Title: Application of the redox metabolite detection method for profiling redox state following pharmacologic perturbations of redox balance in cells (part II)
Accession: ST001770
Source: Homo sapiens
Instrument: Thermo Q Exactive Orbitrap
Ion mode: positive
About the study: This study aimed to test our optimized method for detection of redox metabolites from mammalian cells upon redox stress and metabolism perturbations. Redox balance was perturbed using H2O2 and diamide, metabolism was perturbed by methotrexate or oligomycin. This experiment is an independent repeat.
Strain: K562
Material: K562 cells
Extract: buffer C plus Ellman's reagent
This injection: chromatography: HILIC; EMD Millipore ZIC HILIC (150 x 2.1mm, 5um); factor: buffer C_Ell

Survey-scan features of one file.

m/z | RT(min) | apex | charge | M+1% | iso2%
235.169 | 10.48 | 9.8e4 | - | - | -
325.143 | 10.48 | 9.6e4 | - | - | -
261.119 | 10.48 | 9.1e4 | - | - | -
265.126 | 10.48 | 7.8e4 | - | - | -
161.128 | 10.48 | 7.4e4 | - | - | -
104.103 | 10.48 | 6.9e4 | - | - | -
265.099 | 10.48 | 6.6e4 | - | - | -
185.990 | 10.48 | 6.5e4 | - | - | -
141.041 | 10.48 | 6.0e4 | - | - | -
177.113 | 10.48 | 6.0e4 | - | - | -
263.106 | 10.48 | 5.9e4 | - | - | -
476.198 | 10.48 | 5.9e4 | - | - | -
170.129 | 10.48 | 5.3e4 | - | - | -
276.155 | 10.51 | 2.2e5 | - | - | -
287.052 | 10.51 | 1.6e5 | - | - | -
327.044 | 10.51 | 7.6e4 | - | - | -
285.200 | 10.51 | 6.8e4 | - | - | -
448.363 | 10.51 | 6.7e4 | - | - | -
126.091 | 10.51 | 4.9e4 | - | - | -
492.008 | 10.55 | 2.7e5 | - | - | -
431.383 | 10.55 | 8.7e4 | - | - | -
237.107 | 10.55 | 7.4e4 | - | - | -
253.102 | 10.55 | 6.8e4 | - | - | -
374.062 | 10.55 | 4.7e4 | - | - | -
142.948 | 10.58 | 6.4e5 | - | - | -
338.076 | 10.58 | 5.5e5 | - | - | -
221.076 | 10.58 | 4.5e5 | - | - | -
262.103 | 10.58 | 3.6e5 | - | - | -
261.107 | 10.58 | 2.6e5 | - | - | -
243.097 | 10.58 | 2.3e5 | - | - | -
436.865 | 10.58 | 1.9e5 | - | - | -
262.906 | 10.58 | 1.9e5 | - | - | -
358.875 | 10.58 | 1.7e5 | - | - | -
97.028 | 10.58 | 1.6e5 | - | - | -
314.074 | 10.58 | 1.5e5 | - | - | -
213.015 | 10.58 | 1.5e5 | - | - | -
276.084 | 10.58 | 1.3e5 | - | - | -
254.086 | 10.58 | 9.3e4 | - | - | -
205.086 | 10.58 | 6.0e4 | - | - | -
150.112 | 10.58 | 6.0e4 | - | - | -
360.883 | 10.58 | 5.3e4 | - | - | -
854.917 | 10.58 | 4.9e4 | - | - | -
120.081 | 10.58 | 4.8e4 | - | - | -
136.062 | 10.62 | 1.1e6 | - | - | -
138.055 | 10.62 | 6.4e5 | - | - | -
209.059 | 10.62 | 4.8e5 | - | - | -
168.065 | 10.62 | 1.6e5 | - | - | -
203.006 | 10.62 | 1.0e5 | - | - | -
332.884 | 10.62 | 1.0e5 | - | - | -
293.097 | 10.62 | 9.9e4 | - | - | -
373.911 | 10.62 | 7.6e4 | - | - | -
187.079 | 10.62 | 7.3e4 | - | - | -
502.917 | 10.62 | 7.0e4 | - | - | -
252.024 | 10.62 | 6.3e4 | - | - | -
438.842 | 10.66 | 9.6e5 | 1 | 7 | -
176.961 | 10.66 | 4.0e5 | - | - | -
460.823 | 10.66 | 3.6e5 | - | - | -
218.124 | 10.66 | 3.4e5 | - | - | -
414.883 | 10.66 | 3.3e5 | - | - | -
336.893 | 10.66 | 3.1e5 | - | - | -
288.083 | 10.66 | 3.0e5 | - | - | -
212.032 | 10.66 | 2.2e5 | - | - | -
240.924 | 10.66 | 1.9e5 | - | - | -
256.927 | 10.66 | 1.8e5 | - | - | -
433.886 | 10.66 | 1.7e5 | - | - | -
658.740 | 10.66 | 1.4e5 | - | - | -
528.838 | 10.66 | 1.3e5 | - | - | -
260.052 | 10.66 | 1.3e5 | - | - | -
120.966 | 10.66 | 1.0e5 | - | - | -
218.984 | 10.66 | 9.6e4 | - | - | -
278.063 | 10.66 | 9.5e4 | - | - | -
382.959 | 10.66 | 8.7e4 | - | - | -
480.935 | 10.66 | 8.2e4 | - | - | -
156.029 | 10.66 | 8.0e4 | - | - | -
680.722 | 10.66 | 7.4e4 | - | - | -
278.202 | 10.66 | 7.2e4 | - | - | -
200.032 | 10.66 | 7.1e4 | - | - | -
338.901 | 10.66 | 7.0e4 | - | - | -
275.934 | 10.66 | 6.1e4 | - | - | -
238.180 | 10.66 | 6.1e4 | - | - | -
113.107 | 10.66 | 5.6e4 | - | - | -
150.026 | 10.66 | 5.0e4 | - | - | -
306.094 | 10.69 | 3.8e5 | - | - | -
638.927 | 10.69 | 2.1e5 | - | - | -
207.005 | 10.69 | 1.7e5 | - | - | -
294.053 | 10.69 | 1.5e5 | - | - | -
504.963 | 10.69 | 1.4e5 | - | - | -
290.145 | 10.69 | 1.2e5 | - | - | -
177.957 | 10.69 | 8.3e4 | - | - | -
141.018 | 10.69 | 8.0e4 | - | - | -
404.940 | 10.69 | 7.0e4 | - | - | -
136.931 | 10.69 | 6.8e4 | - | - | -
245.056 | 10.73 | 9.6e5 | - | - | -
338.341 | 10.73 | 6.7e5 | 1 | 24 | -
482.996 | 10.73 | 4.3e5 | - | - | -
190.107 | 10.73 | 3.9e5 | - | - | -
500.023 | 10.73 | 3.9e5 | 1 | 18 | -
357.055 | 10.73 | 3.4e5 | - | - | -
271.041 | 10.73 | 2.7e5 | - | - | -
475.095 | 10.73 | 2.6e5 | - | - | -
134.027 | 10.73 | 2.0e5 | - | - | -
368.063 | 10.73 | 1.6e5 | - | - | -
267.038 | 10.73 | 1.5e5 | - | - | -
278.994 | 10.73 | 1.3e5 | - | - | -
208.169 | 10.73 | 1.2e5 | - | - | -
700.918 | 10.73 | 1.1e5 | - | - | -
602.942 | 10.73 | 8.9e4 | - | - | -
400.900 | 10.73 | 8.7e4 | - | - | -
265.008 | 10.73 | 8.1e4 | - | - | -
219.097 | 10.73 | 8.1e4 | - | - | -
160.042 | 10.73 | 7.6e4 | - | - | -
337.115 | 10.73 | 6.8e4 | - | - | -
239.138 | 10.77 | 1.0e6 | - | - | -
248.087 | 10.77 | 7.8e5 | 1 | 7 | -
109.028 | 10.77 | 6.3e5 | - | - | -
184.049 | 10.77 | 5.7e5 | - | - | -
430.861 | 10.77 | 4.8e5 | - | - | -
184.064 | 10.77 | 4.4e5 | - | - | -
171.005 | 10.77 | 4.0e5 | - | - | -
132.065 | 10.77 | 3.3e5 | - | - | -
170.057 | 10.77 | 2.8e5 | - | - | -
192.050 | 10.77 | 2.6e5 | - | - | -
192.987 | 10.77 | 2.6e5 | - | - | -
174.039 | 10.77 | 2.6e5 | - | - | -
226.128 | 10.77 | 2.4e5 | - | - | -
210.061 | 10.77 | 2.4e5 | - | - | -
145.049 | 10.77 | 2.1e5 | - | - | -
226.180 | 10.77 | 2.0e5 | - | - | -
196.961 | 10.77 | 2.0e5 | - | - | -
163.060 | 10.77 | 1.8e5 | - | - | -
233.113 | 10.77 | 1.8e5 | - | - | -
250.999 | 10.77 | 1.7e5 | - | - | -
667.121 | 10.77 | 1.3e5 | - | - | -
260.196 | 10.77 | 1.2e5 | - | - | -
402.977 | 10.77 | 1.2e5 | - | - | -
166.086 | 10.77 | 1.2e5 | - | - | -
240.026 | 10.77 | 1.1e5 | - | - | -
854.119 | 10.77 | 1.0e5 | - | - | -
305.000 | 10.77 | 9.5e4 | - | - | -
537.165 | 10.77 | 9.2e4 | - | - | -
231.061 | 10.77 | 9.1e4 | - | - | -
88.021 | 10.77 | 8.7e4 | - | - | -
252.997 | 10.77 | 8.5e4 | - | - | -
163.075 | 10.77 | 8.3e4 | - | - | -
223.065 | 10.77 | 8.2e4 | - | - | -
154.086 | 10.77 | 6.9e4 | - | - | -
129.066 | 10.77 | 6.7e4 | - | - | -
494.936 | 10.77 | 6.7e4 | - | - | -
263.087 | 10.77 | 6.5e4 | - | - | -
483.103 | 10.77 | 5.7e4 | - | - | -
198.127 | 10.77 | 5.5e4 | - | - | -
181.070 | 10.80 | 1.1e6 | - | - | -
120.065 | 10.80 | 5.3e5 | - | - | -
389.131 | 10.80 | 4.0e5 | - | - | -
346.040 | 10.80 | 3.0e5 | - | - | -
133.061 | 10.80 | 2.5e5 | - | - | -
469.049 | 10.80 | 1.9e5 | - | - | -
127.039 | 10.80 | 1.8e5 | - | - | -
299.037 | 10.80 | 1.5e5 | - | - | -
81.033 | 10.80 | 1.5e5 | - | - | -
180.086 | 10.80 | 1.4e5 | - | - | -
190.034 | 10.80 | 1.4e5 | - | - | -
86.060 | 10.80 | 1.3e5 | - | - | -
298.992 | 10.80 | 1.2e5 | - | - | -
136.021 | 10.80 | 1.2e5 | - | - | -
233.026 | 10.80 | 1.1e5 | - | - | -
262.139 | 10.80 | 9.8e4 | - | - | -
250.055 | 10.80 | 9.4e4 | - | - | -
304.161 | 10.80 | 9.2e4 | - | - | -
295.149 | 10.80 | 9.1e4 | - | - | -
414.971 | 10.80 | 8.9e4 | - | - | -
507.064 | 10.80 | 8.7e4 | - | - | -
182.081 | 10.80 | 8.3e4 | - | - | -
100.076 | 10.80 | 8.1e4 | - | - | -
512.948 | 10.80 | 7.9e4 | - | - | -
761.585 | 10.80 | 6.4e4 | - | - | -
409.182 | 10.80 | 6.4e4 | - | - | -
450.018 | 10.80 | 6.2e4 | - | - | -
261.036 | 10.84 | 8.2e5 | - | - | -
313.029 | 10.84 | 6.5e5 | - | - | -
184.082 | 10.84 | 3.6e5 | - | - | -
360.139 | 10.84 | 3.2e5 | - | - | -
277.055 | 10.84 | 3.1e5 | - | - | -
225.015 | 10.84 | 2.9e5 | - | - | -
231.011 | 10.84 | 2.7e5 | - | - | -
247.047 | 10.84 | 2.6e5 | - | - | -
230.042 | 10.84 | 2.1e5 | - | - | -
112.050 | 10.84 | 2.0e5 | - | - | -
194.117 | 10.84 | 1.7e5 | - | - | -
212.083 | 10.84 | 1.6e5 | - | - | -
746.096 | 10.84 | 1.3e5 | - | - | -
150.055 | 10.84 | 1.2e5 | - | - | -
237.015 | 10.84 | 1.2e5 | - | - | -
213.094 | 10.84 | 1.2e5 | - | - | -
410.121 | 10.84 | 1.1e5 | - | - | -
156.042 | 10.84 | 1.1e5 | - | - | -
337.030 | 10.84 | 9.9e4 | - | - | -
74.060 | 10.84 | 9.3e4 | - | - | -
148.080 | 10.84 | 8.2e4 | - | - | -
684.200 | 10.84 | 7.2e4 | - | - | -
